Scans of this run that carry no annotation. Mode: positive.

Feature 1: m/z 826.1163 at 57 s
m/e,Relative
188.0695,23
203.0513,9
205.0963,13
622.0302,100
623.0325,14
644.0087,5

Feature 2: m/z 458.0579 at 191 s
m/e,Relative
326.0498,100
327.0543,20
328.0532,6
340.0661,7
368.0644,8
458.0573,38

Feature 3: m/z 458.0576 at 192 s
m/e,Relative
298.0231,7
326.0505,100
327.0531,15
328.0531,9
340.0583,6
368.0611,14
458.0577,28

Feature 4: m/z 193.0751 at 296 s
m/e,Relative
95.0616,84
96.0654,36
107.0546,31
123.0799,100
135.0441,54
184.0860,26

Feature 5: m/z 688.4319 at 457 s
m/e,Relative
89.0590,6
144.0760,13
177.1098,7
688.4294,100

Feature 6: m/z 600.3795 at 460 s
m/e,Relative
133.0846,5
165.0895,9
177.1078,5
203.1382,5
221.1534,24
469.2267,13
600.3744,100

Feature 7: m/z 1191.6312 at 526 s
m/e,Relative
204.0856,11
552.4989,100
553.5015,36
554.5048,8

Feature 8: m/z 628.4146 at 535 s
m/e,Relative
133.0872,4
144.0646,5
625.0365,4
628.4086,100

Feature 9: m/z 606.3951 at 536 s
m/e,Relative
603.4393,6
606.3957,100

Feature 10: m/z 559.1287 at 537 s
m/e,Relative
223.0625,10
225.0463,9
285.0050,6
287.0072,3
299.0585,4
300.0574,3
301.0564,8
355.0710,4
356.0677,5
357.0629,11
559.1313,100

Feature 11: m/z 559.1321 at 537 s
m/e,Relative
225.0424,6
285.0077,5
286.0171,4
287.0090,5
299.0592,6
300.0594,4
301.0578,6
357.0636,8
559.1313,100

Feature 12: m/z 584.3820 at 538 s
m/e,Relative
584.3849,100

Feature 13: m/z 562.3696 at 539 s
m/e,Relative
281.3004,11
282.2773,84
283.2841,10
299.3065,18
309.3252,12
310.3101,95
311.3137,11
327.3391,10
562.3677,100

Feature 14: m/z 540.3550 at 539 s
m/e,Relative
221.1434,4
540.3555,100

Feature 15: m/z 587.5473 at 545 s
m/e,Relative
558.0384,3
587.5481,100

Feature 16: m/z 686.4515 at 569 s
m/e,Relative
133.0849,3
686.4475,100

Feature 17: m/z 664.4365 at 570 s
m/e,Relative
133.0837,2
144.0823,2
177.1098,2
277.1776,2
337.2683,2
597.4115,2
664.4387,100

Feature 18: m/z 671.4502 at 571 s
m/e,Relative
227.1282,4
335.1832,27
336.1855,8
337.1915,3
337.2705,3
391.2076,21
392.2126,5
483.3719,3
575.4998,4
642.4154,2
669.4011,2
671.4499,100

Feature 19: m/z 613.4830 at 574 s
m/e,Relative
109.1003,9
121.1005,9
133.1006,10
135.1155,12
147.1163,12
149.1312,10
173.1315,9
259.2041,12
261.2195,21
335.2573,40
336.2611,10
337.2714,12
595.4719,15
613.4832,100

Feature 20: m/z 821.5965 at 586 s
m/e,Relative
184.0715,2
821.5968,100

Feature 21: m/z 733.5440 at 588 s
m/e,Relative
184.0752,2
280.2622,1
552.5001,1
553.5041,1
604.5349,1
733.5438,100

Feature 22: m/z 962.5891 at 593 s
m/e,Relative
681.3483,4
682.3495,1
683.3611,5
684.3649,2
799.5424,1
962.5912,100

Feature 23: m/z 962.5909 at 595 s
m/e,Relative
335.2567,2
347.0933,1
681.3465,9
682.3533,2
683.3600,9
684.3608,1
799.5359,1
960.5826,1
962.5909,100

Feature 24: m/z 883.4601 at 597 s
m/e,Relative
261.2213,2
305.9804,2
306.9807,1
335.2549,2
599.4994,4
601.5165,1
603.5255,1
605.2350,15
606.2397,4
607.2440,1
625.5172,1
880.4887,2
881.7592,28
883.4609,100

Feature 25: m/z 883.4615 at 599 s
m/e,Relative
305.9772,2
323.1952,2
335.2555,3
577.5197,3
599.5021,3
600.5054,3
603.5327,2
605.2350,12
606.2402,4
881.7595,38
881.8560,2
883.4615,100

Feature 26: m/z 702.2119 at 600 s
m/e,Relative
223.0634,56
225.0428,24
285.0094,34
297.0815,15
299.0603,55
300.0605,13
355.0695,100
356.0694,40
357.0678,24
359.0274,47
360.0294,19
371.1004,33
429.0894,24
575.5031,28

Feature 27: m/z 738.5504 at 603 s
m/e,Relative
184.0736,1
601.5237,1
738.5493,100

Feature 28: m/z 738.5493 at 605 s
m/e,Relative
484.3230,1
738.5496,100

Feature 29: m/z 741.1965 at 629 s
m/e,Relative
149.0441,35
167.0549,31
225.0422,20
239.0939,30
281.0524,20
285.0088,11
299.0606,100
300.0627,30
341.0174,11
344.9750,16
355.0688,21
359.0286,60
360.0277,19
415.0364,21

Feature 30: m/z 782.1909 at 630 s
m/e,Relative
184.0724,100
223.0598,5
224.0589,5
285.0106,5
287.0006,5
300.0604,5
355.0652,9
356.0644,11
357.0694,7
358.0676,5
361.0268,11
597.4803,7
601.5169,5
782.1880,70

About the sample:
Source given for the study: food metagenome
MS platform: maXis
Material: food and beverage
Extract: ethanol
Method: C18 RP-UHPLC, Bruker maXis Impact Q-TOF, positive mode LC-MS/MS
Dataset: Global Foodomics dataset 3500
